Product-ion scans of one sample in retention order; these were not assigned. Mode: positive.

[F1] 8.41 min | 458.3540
peakList <- data.frame(mz = c(63.9169, 85.0401, 114.9939, 130.0631, 132.1130, 166.0660, 184.0772, 188.0605, 218.0608, 313.2113, 326.2977, 331.2270, 349.2892, 361.3694, 377.1096, 379.3208, 393.3390, 458.3511),
  intensity = c(16, 15, 15, 16, 14, 14, 14, 14, 18, 15, 18, 16, 17, 14, 17, 15, 15, 100))

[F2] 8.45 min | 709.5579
peakList <- data.frame(mz = c(152.0497, 184.0710, 185.0757, 186.0758, 220.1764, 251.1707, 311.1136, 349.2133, 351.2496, 353.2649, 354.2693, 378.3597, 379.2818, 379.3534, 380.2838, 394.2973, 565.5012, 707.5850),
  intensity = c(3, 17, 9, 5, 3, 3, 3, 3, 5, 100, 15, 5, 90, 3, 24, 3, 4, 3))

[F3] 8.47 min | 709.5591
peakList <- data.frame(mz = c(60.0667, 134.0692, 165.1144, 184.0708, 189.1580, 219.1718, 231.0531, 263.9402, 305.2755, 325.2178, 353.2645, 354.2673, 376.3109, 379.2826, 380.2883, 423.6508, 623.4055, 669.3936),
  intensity = c(7, 7, 7, 100, 7, 7, 7, 7, 7, 8, 63, 17, 7, 52, 10, 7, 7, 7))

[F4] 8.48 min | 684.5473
peakList <- data.frame(mz = c(141.0634, 159.1436, 194.0613, 219.1453, 298.0529, 310.1188, 353.2673, 354.2777, 420.2087, 450.2788, 451.3382, 477.0582, 547.4789, 680.4214, 681.3512, 681.4269, 681.4931, 682.4312),
  intensity = c(4, 4, 4, 4, 5, 4, 31, 5, 4, 4, 5, 4, 4, 40, 5, 100, 6, 22))

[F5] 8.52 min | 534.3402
peakList <- data.frame(mz = c(119.0788, 133.1087, 145.0817, 184.0772, 228.0714, 228.9097, 365.2415, 405.2710, 422.2142, 423.2203, 423.3071, 424.2204, 429.1469, 433.3698, 478.2728, 497.2730, 517.3841, 534.3389),
  intensity = c(6, 5, 5, 5, 5, 7, 5, 5, 36, 13, 8, 6, 6, 5, 6, 7, 5, 100))

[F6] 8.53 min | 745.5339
peakList <- data.frame(mz = c(89.1014, 171.1196, 177.1581, 184.0700, 205.1936, 267.1233, 284.6847, 323.1866, 379.2718, 381.2046, 434.1896, 489.2429, 603.5327, 604.5355, 605.5460, 606.5449, 679.4199, 680.4251),
  intensity = c(21, 10, 9, 100, 9, 19, 9, 14, 9, 9, 13, 9, 13, 15, 15, 11, 37, 20))

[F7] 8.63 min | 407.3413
peakList <- data.frame(mz = c(104.1035, 111.8479, 112.1109, 121.0993, 124.9936, 152.0742, 177.0682, 182.0829, 183.0839, 184.0706, 195.0858, 232.0725, 251.1631, 264.2629, 308.1475, 385.8215, 405.3300, 407.3431),
  intensity = c(4, 3, 3, 3, 6, 3, 3, 20, 5, 12, 6, 4, 3, 12, 3, 3, 4, 100))

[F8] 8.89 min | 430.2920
peakList <- data.frame(mz = c(63.9885, 111.0399, 122.0989, 123.0850, 149.1103, 153.0588, 163.0822, 167.0676, 167.0999, 168.1087, 195.0637, 214.1304, 273.0765, 318.1667, 319.1691, 350.1701, 351.3167, 430.2935),
  intensity = c(8, 10, 9, 10, 9, 10, 9, 8, 19, 8, 23, 9, 9, 38, 13, 9, 9, 100))

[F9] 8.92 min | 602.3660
peakList <- data.frame(mz = c(173.0571, 201.1230, 228.1362, 229.1372, 246.1470, 247.1337, 256.1310, 274.1405, 292.1542, 293.1574, 302.2080, 430.2194, 482.3240, 486.2711, 490.2333, 542.3394, 543.3535, 602.3660),
  intensity = c(9, 10, 11, 12, 45, 19, 11, 14, 38, 16, 10, 14, 11, 12, 11, 47, 11, 100))

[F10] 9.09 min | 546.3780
peakList <- data.frame(mz = c(97.0953, 161.0578, 179.0675, 181.0395, 207.0601, 225.0737, 226.0794, 235.0802, 304.1106, 322.1625, 377.1962, 416.2469, 432.2385, 434.2523, 435.2539, 480.2809, 489.3270, 546.3753),
  intensity = c(9, 9, 15, 14, 13, 53, 10, 10, 18, 19, 10, 11, 11, 42, 13, 10, 14, 100))

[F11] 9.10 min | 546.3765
peakList <- data.frame(mz = c(149.1275, 159.0459, 161.0579, 162.0559, 184.0773, 192.0731, 207.0655, 225.0718, 258.1529, 285.2789, 304.1495, 416.2390, 434.2513, 435.2540, 437.2108, 489.3158, 544.3644, 546.3753),
  intensity = c(9, 8, 18, 9, 8, 8, 13, 35, 14, 8, 14, 9, 73, 16, 8, 19, 12, 100))

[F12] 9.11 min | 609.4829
peakList <- data.frame(mz = c(113.1236, 138.9020, 139.1200, 140.0650, 152.0057, 265.1464, 288.1298, 305.1490, 308.1509, 309.1640, 327.2281, 328.1750, 328.2323, 342.2921, 353.1750, 423.3483, 477.3004, 606.5676),
  intensity = c(17, 17, 17, 17, 21, 17, 20, 28, 20, 19, 100, 17, 45, 17, 18, 18, 32, 22))

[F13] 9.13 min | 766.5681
peakList <- data.frame(mz = c(86.0919, 146.9760, 177.0602, 184.0723, 211.0957, 226.0674, 250.1774, 281.9243, 405.3322, 407.3185, 411.4087, 421.1993, 462.2608, 558.3718, 577.5189, 623.5027, 711.5319, 766.5723),
  intensity = c(19, 22, 18, 100, 16, 16, 27, 15, 51, 15, 16, 17, 16, 15, 19, 16, 28, 26))

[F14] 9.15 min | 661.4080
peakList <- data.frame(mz = c(133.0814, 135.1117, 184.0681, 238.1719, 247.1547, 264.3152, 345.2555, 351.3247, 381.2949, 391.3156, 495.2678, 502.4987, 503.5090, 520.5065, 521.5071, 551.3298, 658.3926, 661.4043),
  intensity = c(10, 10, 19, 11, 10, 10, 10, 10, 29, 10, 13, 12, 12, 10, 19, 24, 10, 100))

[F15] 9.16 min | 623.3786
peakList <- data.frame(mz = c(177.0869, 184.0719, 193.0797, 237.0688, 239.0906, 240.0888, 254.0974, 256.1257, 306.1329, 308.1534, 391.2546, 409.2630, 421.2625, 477.3237, 560.3532, 564.3504, 621.3595, 623.3754),
  intensity = c(14, 26, 14, 13, 29, 19, 14, 14, 20, 14, 16, 14, 24, 14, 18, 13, 24, 100))

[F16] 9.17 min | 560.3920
peakList <- data.frame(mz = c(122.0266, 193.0831, 202.0384, 221.0796, 239.0901, 240.0869, 241.1009, 318.1338, 336.1377, 391.2120, 446.2527, 447.2546, 448.2639, 449.2158, 451.2289, 493.1169, 558.3753, 560.3899),
  intensity = c(11, 18, 14, 23, 35, 18, 21, 19, 19, 13, 27, 14, 28, 22, 14, 11, 100, 68))

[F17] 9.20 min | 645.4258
peakList <- data.frame(mz = c(264.2696, 265.1053, 266.1147, 280.1500, 283.1168, 325.1230, 340.1726, 360.1359, 375.2225, 472.2701, 473.2704, 532.2862, 562.3762, 584.3894, 585.3821, 589.3560, 643.4437, 645.4221),
  intensity = c(28, 28, 24, 25, 45, 30, 37, 29, 29, 82, 33, 38, 25, 57, 46, 31, 24, 100))

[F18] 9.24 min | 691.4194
peakList <- data.frame(mz = c(95.0843, 149.0836, 163.0340, 184.0694, 233.1548, 244.2193, 280.1215, 313.2702, 364.2507, 378.1679, 445.1893, 446.1897, 447.1911, 549.4926, 550.4939, 689.4126, 689.4554, 691.4165),
  intensity = c(4, 5, 5, 21, 4, 5, 6, 4, 5, 5, 4, 6, 4, 6, 6, 7, 8, 100))

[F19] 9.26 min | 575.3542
peakList <- data.frame(mz = c(95.0823, 177.0873, 205.0844, 206.0850, 223.0938, 233.0782, 251.0927, 253.0887, 291.0770, 351.1076, 352.7415, 362.1935, 403.2087, 405.2185, 463.2273, 515.3328, 572.3984, 575.3552),
  intensity = c(10, 18, 32, 14, 25, 23, 30, 14, 13, 13, 11, 11, 36, 12, 20, 26, 15, 100))

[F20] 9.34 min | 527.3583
peakList <- data.frame(mz = c(105.0644, 141.0515, 141.0964, 143.0821, 147.0710, 161.0753, 168.0314, 168.1036, 179.0691, 185.0784, 189.0567, 197.0734, 207.0627, 211.0592, 225.0736, 282.1380, 319.2231, 392.2633),
  intensity = c(14, 16, 17, 14, 15, 18, 14, 15, 63, 20, 17, 28, 34, 20, 100, 17, 14, 15))

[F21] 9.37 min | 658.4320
peakList <- data.frame(mz = c(89.0497, 225.0714, 231.1013, 249.1071, 277.1042, 295.1214, 337.1315, 352.1704, 376.1796, 407.3103, 450.4009, 486.2823, 490.2556, 502.4937, 546.3023, 598.4155, 656.4137, 658.4262),
  intensity = c(20, 23, 22, 23, 41, 51, 28, 20, 20, 25, 21, 27, 27, 31, 25, 25, 37, 100))

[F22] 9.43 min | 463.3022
peakList <- data.frame(mz = c(83.0426, 107.0790, 182.0492, 183.0578, 184.0663, 213.1164, 222.0149, 251.2180, 326.2868, 333.2681, 335.2925, 351.1788, 360.0894, 368.3557, 407.2367, 421.3706, 461.3253, 463.3057),
  intensity = c(15, 15, 12, 12, 11, 11, 11, 13, 14, 15, 11, 32, 15, 13, 12, 14, 15, 100))

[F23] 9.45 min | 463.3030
peakList <- data.frame(mz = c(81.0672, 110.0596, 119.0799, 128.9469, 139.0378, 162.0456, 177.0850, 182.0533, 239.0467, 297.0103, 351.1787, 352.1806, 353.1783, 407.2423, 427.3532, 447.2761, 460.3214, 463.3025),
  intensity = c(6, 4, 4, 3, 4, 4, 3, 4, 4, 3, 30, 15, 3, 3, 7, 3, 5, 100))

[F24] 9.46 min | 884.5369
peakList <- data.frame(mz = c(135.8427, 149.1321, 161.0905, 178.0137, 184.0678, 184.0987, 283.0175, 303.9743, 361.1954, 441.2373, 447.3938, 463.3002, 472.2427, 473.2492, 621.2902, 696.3986, 825.6518, 884.5309),
  intensity = c(19, 22, 18, 23, 62, 21, 45, 22, 20, 30, 20, 20, 21, 33, 23, 19, 22, 100))

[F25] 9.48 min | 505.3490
peakList <- data.frame(mz = c(86.0920, 95.0747, 97.0954, 114.0877, 121.0929, 161.1336, 163.1129, 189.1226, 195.1013, 245.7504, 282.1049, 327.2143, 333.3665, 393.2195, 394.2271, 454.2021, 503.3329, 505.3496),
  intensity = c(17, 14, 18, 20, 13, 13, 15, 16, 18, 13, 15, 15, 13, 56, 14, 25, 27, 100))

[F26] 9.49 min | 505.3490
peakList <- data.frame(mz = c(81.0655, 133.0997, 148.0056, 156.9545, 161.0932, 180.1340, 188.1451, 190.1628, 209.1164, 347.2195, 357.2550, 391.2053, 393.2249, 394.2275, 395.2497, 456.0638, 503.3406, 505.3524),
  intensity = c(13, 12, 13, 11, 11, 11, 12, 11, 13, 11, 11, 37, 53, 39, 12, 14, 38, 100))

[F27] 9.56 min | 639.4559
peakList <- data.frame(mz = c(207.1305, 210.0724, 223.0973, 229.1194, 234.1481, 235.1496, 256.1311, 257.1306, 262.1442, 274.1404, 280.1524, 281.1559, 284.1231, 302.1362, 303.1401, 320.1488, 321.1498, 376.2064),
  intensity = c(12, 14, 13, 15, 58, 16, 42, 13, 33, 14, 97, 27, 15, 21, 20, 100, 29, 15))

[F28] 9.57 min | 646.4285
peakList <- data.frame(mz = c(207.1352, 223.0935, 234.1470, 235.1484, 241.1068, 262.1407, 280.1562, 283.1148, 320.1471, 321.1497, 472.2636, 534.3079, 584.3910, 585.3909, 586.4078, 587.4104, 644.4114, 646.4277),
  intensity = c(7, 15, 18, 7, 10, 8, 20, 11, 26, 7, 7, 7, 14, 9, 15, 7, 70, 100))

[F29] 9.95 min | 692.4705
peakList <- data.frame(mz = c(145.0937, 184.0710, 228.0826, 340.2044, 368.3557, 386.2112, 408.2036, 520.3298, 551.5049, 610.4697, 611.4655, 632.4492, 633.4517, 635.4490, 676.6802, 689.5251, 690.5197, 692.4696),
  intensity = c(9, 26, 9, 9, 8, 13, 12, 13, 9, 17, 21, 53, 12, 11, 10, 23, 23, 100))

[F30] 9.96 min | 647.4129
peakList <- data.frame(mz = c(99.0779, 101.0626, 161.0930, 164.1502, 233.0759, 235.1328, 245.1149, 263.1278, 281.1389, 282.1391, 322.3062, 369.3196, 535.2851, 587.3856, 589.3981, 644.4603, 645.4888, 647.4144),
  intensity = c(12, 10, 15, 10, 10, 22, 9, 13, 34, 12, 10, 13, 11, 10, 10, 10, 31, 100))

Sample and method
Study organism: Homo sapiens
MS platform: maXis
Preparation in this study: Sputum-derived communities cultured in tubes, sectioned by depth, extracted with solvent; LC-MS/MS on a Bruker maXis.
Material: sputum culture section
Treatment: untreated
Data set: 3D WinCF Tubes
